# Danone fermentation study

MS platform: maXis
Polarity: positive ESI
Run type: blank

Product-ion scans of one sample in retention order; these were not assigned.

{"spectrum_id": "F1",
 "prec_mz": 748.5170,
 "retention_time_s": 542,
 "mz_values": [748.5167, 746.5836, 746.5374, 746.0422, 745.5286, 745.1967, 744.8584, 744.5040, 740.9905, 727.9932, 706.9865, 684.0435, 646.2606, 612.4310, 532.6961, 478.1394, 416.9771, 348.7799, 273.1815, 270.9768, 268.8585, 258.1556, 226.9519, 206.1391, 200.9533, 200.1181, 191.1785, 184.8857],
 "intensity_values": [100, 4, 5, 8, 3, 4, 3, 3, 2, 2, 3, 2, 2, 2, 2, 2, 2, 2, 2, 3, 3, 2, 3, 3, 3, 2, 2, 6]}

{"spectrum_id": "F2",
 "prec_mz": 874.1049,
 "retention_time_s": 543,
 "mz_values": [874.1081, 872.5943, 872.5233, 872.1321, 871.9619, 871.6699, 871.6221, 871.2580, 871.1326, 870.9660, 856.5806, 822.9634, 747.4855, 599.8002, 588.5480, 498.8925, 485.0637, 430.9168, 362.9275, 352.8007, 337.0998, 320.8679, 252.8767, 227.9572, 226.9534, 158.9659, 117.0888, 99.0745],
 "intensity_values": [100, 14, 2, 5, 6, 3, 4, 2, 12, 4, 2, 3, 2, 3, 3, 4, 3, 3, 4, 3, 2, 4, 3, 2, 20, 3, 3, 3]}

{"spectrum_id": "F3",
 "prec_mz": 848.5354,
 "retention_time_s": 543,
 "mz_values": [846.5818, 846.0877, 845.5814, 845.0860, 844.5878, 844.0844, 822.5653, 822.2181, 816.0456, 815.5493, 815.0332, 814.9407, 814.5416, 806.5483, 805.5392, 792.5266, 792.0325, 791.5297, 763.9412, 640.0433, 587.5947, 548.8376, 515.8937, 498.9058, 329.2413, 256.2193, 226.9519, 200.9545],
 "intensity_values": [12, 13, 61, 100, 49, 12, 6, 9, 34, 43, 50, 8, 87, 7, 10, 7, 18, 7, 6, 6, 6, 6, 7, 7, 6, 6, 11, 7]}

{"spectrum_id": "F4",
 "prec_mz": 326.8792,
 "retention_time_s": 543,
 "mz_values": [325.1054, 283.1535, 269.0885, 260.1239, 248.9495, 190.9003, 190.0401, 186.2254, 184.9845, 184.8907, 158.9611, 90.9774, 89.9568],
 "intensity_values": [5, 7, 4, 5, 3, 6, 4, 3, 4, 4, 31, 100, 3]}

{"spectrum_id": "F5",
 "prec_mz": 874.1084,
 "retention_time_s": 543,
 "mz_values": [874.1048, 872.5854, 872.1369, 871.6195, 871.1425, 871.0753, 870.5866, 870.0860, 869.7528, 863.6338, 856.9271, 844.5892, 831.9214, 822.5907, 806.7539, 778.5224, 661.4486, 634.8817, 566.8925, 559.5165, 525.8605, 430.9088, 360.2428, 252.8724, 244.1730, 226.9519, 158.9632, 81.0291],
 "intensity_values": [100, 12, 6, 8, 4, 2, 1, 2, 1, 2, 1, 2, 1, 2, 1, 1, 1, 1, 2, 2, 2, 1, 1, 1, 2, 9, 2, 1]}

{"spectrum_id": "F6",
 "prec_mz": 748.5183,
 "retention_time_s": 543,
 "mz_values": [748.5143, 746.5351, 745.5074, 745.1751, 739.5391, 727.4883, 724.8096, 709.7225, 703.5058, 593.3824, 583.7926, 473.9288, 388.8539, 307.1576, 294.8773, 284.8160, 252.8982, 243.9407, 233.1776, 226.9573, 216.9243, 207.1308, 161.0217, 158.9654, 117.0997, 108.0890, 99.0806, 90.9767],
 "intensity_values": [100, 3, 3, 5, 2, 4, 4, 2, 2, 2, 2, 2, 2, 2, 3, 2, 2, 3, 2, 3, 2, 2, 2, 3, 2, 2, 4, 3]}

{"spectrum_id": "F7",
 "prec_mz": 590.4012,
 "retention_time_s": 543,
 "mz_values": [590.4011, 588.8953, 588.8469, 588.5549, 588.4632, 588.3900, 587.5513, 587.4367, 587.3696, 516.8771, 484.9623, 456.8212, 420.8853, 388.8568, 352.8938, 320.8757, 307.3218, 269.8202, 252.8712, 226.9467, 216.9196, 184.8885, 158.9653],
 "intensity_values": [37, 2, 1, 46, 2, 2, 100, 2, 1, 1, 1, 1, 1, 2, 1, 1, 1, 1, 3, 2, 2, 3, 1]}

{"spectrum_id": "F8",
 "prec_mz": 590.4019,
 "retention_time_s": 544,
 "mz_values": [590.4006, 588.8881, 588.5538, 588.3807, 587.5486, 587.4019, 560.5723, 524.8215, 456.8532, 430.2857, 420.8825, 354.8921, 352.8994, 352.8002, 320.8632, 310.3354, 284.9095, 252.8766, 244.1515, 226.9573, 218.9163, 216.9184, 215.1471, 184.8864],
 "intensity_values": [51, 2, 49, 3, 100, 2, 1, 1, 1, 1, 2, 1, 1, 1, 2, 1, 1, 1, 1, 2, 1, 2, 1, 2]}

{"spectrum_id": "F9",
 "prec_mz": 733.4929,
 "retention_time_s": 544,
 "mz_values": [733.4929, 731.5115, 730.5048, 729.5202, 727.0865, 710.9750, 710.4778, 670.5086, 639.2982, 637.2982, 457.8714, 447.2892, 430.9166, 420.7845, 362.9249, 351.2441, 348.7645, 325.2314, 294.9373, 264.1849, 255.1602, 226.9516, 226.9094, 184.8882, 158.9669, 99.0767, 90.9763, 87.0457],
 "intensity_values": [100, 11, 5, 6, 4, 4, 4, 4, 3, 5, 4, 5, 26, 5, 11, 3, 3, 5, 4, 5, 4, 30, 4, 4, 7, 4, 10, 4]}

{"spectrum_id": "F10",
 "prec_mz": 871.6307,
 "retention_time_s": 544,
 "mz_values": [871.6287, 869.6311, 861.2017, 850.0885, 844.5804, 757.5306, 745.7619, 704.8746, 702.8713, 679.4739, 603.4030, 566.8853, 559.5109, 533.2697, 498.9048, 467.3081, 430.9267, 362.9280, 337.1038, 331.2418, 284.8129, 247.8240, 243.9412, 233.1789, 226.9518, 200.9471, 117.0896, 90.9736],
 "intensity_values": [30, 9, 8, 15, 11, 10, 9, 10, 10, 12, 8, 18, 8, 11, 9, 10, 21, 30, 8, 8, 9, 8, 8, 14, 100, 9, 19, 9]}

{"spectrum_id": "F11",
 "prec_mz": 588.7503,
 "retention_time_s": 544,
 "mz_values": [585.7097, 553.3427, 550.1664, 548.2340, 544.5913, 541.5466, 531.5597, 528.3895, 507.3528, 420.8888, 354.9034, 352.8053, 344.8960, 311.0331, 252.8787, 248.1702, 218.9190, 216.9347, 215.1420, 215.0626, 186.1229, 184.8915, 182.8963, 177.1226, 90.9740],
 "intensity_values": [31, 28, 41, 28, 29, 31, 38, 28, 38, 44, 32, 42, 28, 34, 68, 34, 42, 42, 31, 28, 28, 100, 40, 27, 42]}

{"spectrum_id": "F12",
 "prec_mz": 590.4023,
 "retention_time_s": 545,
 "mz_values": [590.4014, 588.8824, 588.5523, 588.3824, 587.5501, 583.7397, 550.5453, 478.7520, 456.8398, 394.8940, 388.8445, 352.8937, 342.7805, 331.2059, 320.8614, 285.9263, 252.8736, 233.1636, 226.9534, 226.8735, 218.9165, 216.9272, 186.1233, 184.8907, 175.1380, 158.9611, 117.0925, 81.0318],
 "intensity_values": [90, 3, 49, 6, 100, 2, 1, 2, 2, 1, 3, 1, 2, 1, 2, 2, 3, 1, 3, 1, 1, 1, 1, 2, 1, 2, 3, 2]}

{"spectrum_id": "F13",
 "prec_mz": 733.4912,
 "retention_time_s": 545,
 "mz_values": [733.4940, 731.5240, 731.1636, 731.0081, 729.5255, 712.9811, 712.5177, 710.4783, 698.9300, 698.4581, 690.4830, 689.4392, 566.9117, 474.0499, 437.1924, 430.9077, 369.2257, 362.9241, 320.8714, 307.0471, 265.9602, 227.9606, 226.9512, 184.8937, 158.9629, 115.0772, 90.9750, 81.0313],
 "intensity_values": [100, 9, 3, 8, 3, 3, 2, 3, 2, 3, 4, 3, 3, 3, 3, 5, 3, 4, 3, 3, 2, 3, 26, 4, 12, 3, 6, 5]}

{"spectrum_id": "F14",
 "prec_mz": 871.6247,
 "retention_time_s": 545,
 "mz_values": [871.6155, 869.9905, 869.5732, 869.3156, 867.9437, 867.5404, 853.5922, 837.0570, 836.5146, 786.5172, 702.8574, 615.0037, 566.8916, 566.8192, 546.3648, 430.9127, 371.2438, 362.9265, 346.7820, 315.0953, 313.1920, 305.8752, 284.8069, 227.9660, 226.9502, 200.9536, 158.9639, 99.0800],
 "intensity_values": [89, 25, 31, 21, 31, 30, 20, 25, 22, 31, 27, 24, 46, 30, 20, 46, 42, 31, 23, 24, 20, 20, 25, 36, 100, 39, 67, 21]}

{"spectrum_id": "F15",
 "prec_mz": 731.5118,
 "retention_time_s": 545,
 "mz_values": [729.5441, 729.4853, 728.9827, 728.4797, 727.9770, 727.4717, 718.0092, 712.9843, 710.9974, 710.4939, 710.2522, 686.4860, 626.4211, 592.8200, 484.9846, 447.9002, 430.9140, 388.8555, 362.9207, 326.8794, 272.1675, 264.1811, 226.9504, 218.0867, 186.1239, 185.8872, 184.8891, 90.9775],
 "intensity_values": [16, 34, 30, 92, 100, 21, 17, 19, 32, 20, 15, 19, 16, 22, 14, 15, 80, 23, 27, 15, 16, 29, 84, 15, 22, 15, 51, 26]}

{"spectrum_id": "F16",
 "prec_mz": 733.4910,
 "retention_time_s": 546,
 "mz_values": [733.4919, 731.5167, 731.0100, 719.0797, 711.4876, 710.9843, 710.4727, 698.9590, 698.4569, 669.1854, 533.3358, 499.8194, 498.8952, 430.9134, 362.9248, 337.1068, 326.8649, 320.8594, 294.9337, 235.1595, 226.9513, 215.1675, 206.1389, 203.1353, 184.8882, 158.9627, 157.1227, 99.0797],
 "intensity_values": [100, 8, 9, 2, 3, 2, 5, 2, 3, 2, 2, 2, 4, 5, 6, 2, 3, 2, 2, 3, 15, 2, 3, 2, 4, 8, 3, 2]}

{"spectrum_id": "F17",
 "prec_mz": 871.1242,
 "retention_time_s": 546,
 "mz_values": [871.1194, 868.6364, 868.5686, 867.5479, 867.0887, 863.0758, 863.0146, 851.5596, 836.5629, 826.5593, 822.9109, 785.5074, 703.8742, 566.8934, 507.6627, 498.9008, 466.2329, 430.9198, 362.9236, 253.8907, 226.9524, 216.9260, 209.0896, 184.8890, 175.1366, 158.9635, 117.0953, 87.0454],
 "intensity_values": [74, 25, 12, 15, 17, 12, 11, 17, 16, 11, 13, 29, 11, 28, 11, 22, 12, 32, 23, 12, 100, 13, 13, 20, 16, 46, 34, 15]}

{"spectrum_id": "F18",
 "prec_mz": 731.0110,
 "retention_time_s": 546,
 "mz_values": [731.0211, 729.4940, 728.9919, 728.4787, 727.9756, 727.4731, 712.4713, 711.5020, 710.5118, 705.4520, 699.4899, 698.9532, 686.4454, 681.9828, 660.8178, 524.8240, 503.3544, 430.9109, 428.2398, 320.8702, 284.8159, 252.8755, 243.9438, 226.9508, 184.8876, 158.9630, 99.0862, 87.0463],
 "intensity_values": [16, 22, 41, 52, 100, 57, 12, 12, 9, 9, 9, 11, 10, 12, 15, 10, 9, 26, 9, 16, 9, 9, 13, 53, 19, 24, 9, 18]}

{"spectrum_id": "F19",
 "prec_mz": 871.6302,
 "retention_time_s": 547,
 "mz_values": [871.6221, 868.5710, 855.0640, 844.0726, 814.9230, 811.7098, 799.5637, 719.7252, 680.4408, 634.8721, 600.8746, 566.8884, 554.3762, 545.3691, 498.8818, 430.9152, 371.2399, 362.9287, 352.8046, 305.8763, 284.8487, 282.9200, 226.9509, 215.1456, 158.9642, 117.0826, 81.0322],
 "intensity_values": [53, 20, 18, 19, 20, 19, 21, 20, 19, 25, 23, 34, 22, 20, 19, 36, 37, 99, 19, 21, 27, 20, 100, 30, 42, 27, 21]}

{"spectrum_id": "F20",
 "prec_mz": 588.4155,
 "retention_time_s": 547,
 "mz_values": [547.9225, 530.0969, 505.3344, 451.8444, 420.7869, 389.2729, 352.8962, 352.8145, 310.2236, 252.8775, 242.8564, 218.9181, 215.1399, 211.1049, 184.8864, 175.1361, 158.8171, 90.9762],
 "intensity_values": [49, 46, 54, 41, 100, 45, 40, 39, 44, 38, 40, 61, 44, 39, 60, 57, 37, 51]}

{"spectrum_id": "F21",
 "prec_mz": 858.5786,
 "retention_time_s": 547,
 "mz_values": [858.5847, 856.9543, 856.8317, 856.6041, 856.5743, 856.2524, 856.0948, 855.6000, 855.0894, 836.0875, 835.5676, 830.9927, 762.1071, 638.6299, 517.7892, 447.9084, 388.8516, 362.9315, 355.1415, 301.6905, 284.8133, 252.8806, 226.9567, 218.9255, 216.9196, 184.8899, 158.9639, 117.0902],
 "intensity_values": [100, 15, 17, 15, 15, 19, 10, 13, 8, 14, 14, 9, 9, 8, 9, 8, 9, 8, 9, 10, 9, 10, 11, 13, 11, 17, 12, 11]}

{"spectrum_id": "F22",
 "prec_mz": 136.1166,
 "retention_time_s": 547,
 "mz_values": [121.0889, 120.0782, 97.0631],
 "intensity_values": [100, 21, 9]}

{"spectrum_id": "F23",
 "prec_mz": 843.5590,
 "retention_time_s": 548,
 "mz_values": [843.5591, 841.9178, 841.5853, 841.2611, 841.0844, 840.8929, 840.7521, 840.6006, 840.2673, 839.9923, 821.8741, 821.5488, 821.0554, 820.5562, 817.0122, 815.0500, 814.5416, 791.5452, 771.8306, 347.7894, 336.9266, 319.2133, 227.9589, 226.9507, 216.9189, 158.9642, 90.9786, 87.0460],
 "intensity_values": [100, 21, 34, 6, 7, 8, 2, 4, 3, 2, 2, 2, 6, 6, 2, 2, 2, 2, 2, 2, 2, 2, 2, 7, 2, 2, 2, 3]}

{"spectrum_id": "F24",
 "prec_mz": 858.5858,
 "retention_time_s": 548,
 "mz_values": [858.5832, 856.9238, 856.5888, 856.2515, 855.5748, 841.9137, 822.0535, 718.4901, 692.7596, 685.9709, 624.8336, 556.7549, 446.7168, 438.2939, 424.8097, 352.8969, 346.8087, 284.8135, 252.8820, 226.9513, 216.9259, 215.1569, 200.9543, 184.8903, 173.1184, 158.9595, 140.0793, 101.0741],
 "intensity_values": [100, 16, 19, 22, 13, 8, 9, 8, 8, 9, 13, 14, 10, 12, 9, 15, 11, 13, 13, 39, 28, 13, 16, 13, 12, 17, 10, 9]}

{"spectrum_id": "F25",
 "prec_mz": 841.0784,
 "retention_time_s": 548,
 "mz_values": [841.0876, 839.5663, 839.0858, 838.0492, 837.0450, 821.5615, 821.0574, 820.5544, 820.4551, 802.1591, 798.5464, 793.3346, 792.0558, 763.5174, 566.8948, 550.4426, 430.9208, 362.9245, 357.1941, 341.1935, 226.9541, 200.9513, 200.1196, 158.9653, 145.0891, 119.0969, 117.0980, 87.0431],
 "intensity_values": [48, 27, 19, 23, 17, 16, 100, 68, 26, 17, 16, 18, 19, 16, 23, 16, 28, 21, 21, 17, 83, 26, 19, 49, 19, 16, 17, 48]}

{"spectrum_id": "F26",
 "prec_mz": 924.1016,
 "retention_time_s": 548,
 "mz_values": [924.1059, 922.0163, 921.6392, 921.5980, 919.9601, 898.9489, 844.0616, 843.5644, 789.9939, 721.5384, 677.9797, 651.8766, 587.5557, 523.9716, 454.9349, 430.9660, 362.9266, 352.7981, 337.1040, 321.9311, 303.8585, 284.8195, 243.9412, 226.9536, 218.9196, 184.8872, 158.9609, 117.0892],
 "intensity_values": [65, 100, 14, 11, 8, 6, 24, 18, 20, 6, 14, 7, 7, 7, 7, 6, 11, 6, 6, 10, 6, 9, 6, 53, 6, 7, 7, 6]}

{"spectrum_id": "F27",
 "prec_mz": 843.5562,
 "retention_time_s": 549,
 "mz_values": [843.5565, 841.9999, 841.9062, 841.5828, 841.3744, 841.2520, 841.0770, 840.8962, 840.5901, 839.9249, 822.2213, 821.5691, 821.0602, 820.5583, 815.0542, 814.5264, 797.5363, 792.5493, 792.0158, 756.9741, 705.4382, 319.2129, 313.1958, 226.9569, 203.1309, 158.9669, 90.9777, 87.0454],
 "intensity_values": [100, 1, 7, 17, 1, 2, 9, 2, 2, 1, 1, 2, 5, 4, 2, 1, 1, 1, 2, 1, 1, 1, 1, 2, 1, 1, 1, 6]}

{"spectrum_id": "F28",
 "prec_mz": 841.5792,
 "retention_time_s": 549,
 "mz_values": [841.5804, 839.5820, 838.5500, 837.5486, 823.5595, 822.5696, 821.5537, 821.0631, 820.5583, 820.4899, 815.9108, 792.5579, 792.0285, 791.5117, 757.5120, 742.5079, 702.8354, 566.8939, 540.8864, 446.7182, 430.9197, 341.1885, 302.8634, 255.1548, 226.9505, 185.8900, 158.9664, 87.0423],
 "intensity_values": [100, 9, 12, 9, 12, 15, 15, 50, 51, 7, 8, 9, 9, 10, 7, 8, 7, 11, 7, 7, 9, 7, 7, 10, 31, 7, 9, 34]}

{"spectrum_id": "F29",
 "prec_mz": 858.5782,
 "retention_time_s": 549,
 "mz_values": [858.5802, 856.9080, 856.2564, 855.5934, 854.6297, 841.6064, 835.5845, 820.9473, 722.5720, 588.5532, 587.5471, 530.8592, 514.8036, 498.8954, 388.8482, 352.7983, 320.8644, 298.9736, 296.8909, 252.8761, 226.9521, 216.9224, 200.9557, 186.1244, 184.8899, 158.9644, 117.0892, 99.0807],
 "intensity_values": [100, 15, 9, 10, 12, 9, 12, 9, 9, 12, 9, 8, 9, 8, 10, 9, 10, 8, 8, 17, 60, 16, 14, 22, 31, 12, 12, 10]}

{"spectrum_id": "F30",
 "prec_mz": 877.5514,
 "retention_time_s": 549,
 "mz_values": [875.6107, 875.2004, 875.1064, 874.7888, 874.6071, 874.4941, 874.3030, 874.2183, 874.1038, 873.9124, 873.7214, 873.6042, 873.5326, 873.0928, 872.5555, 872.2875, 859.3339, 845.0801, 844.5673, 844.0597, 843.5579, 822.0567, 679.4581, 336.9176, 268.9676, 226.9494, 213.1087, 184.8873],
 "intensity_values": [7, 3, 24, 1, 62, 2, 2, 2, 100, 3, 3, 77, 6, 9, 2, 2, 2, 2, 6, 16, 12, 1, 2, 2, 2, 5, 2, 2]}
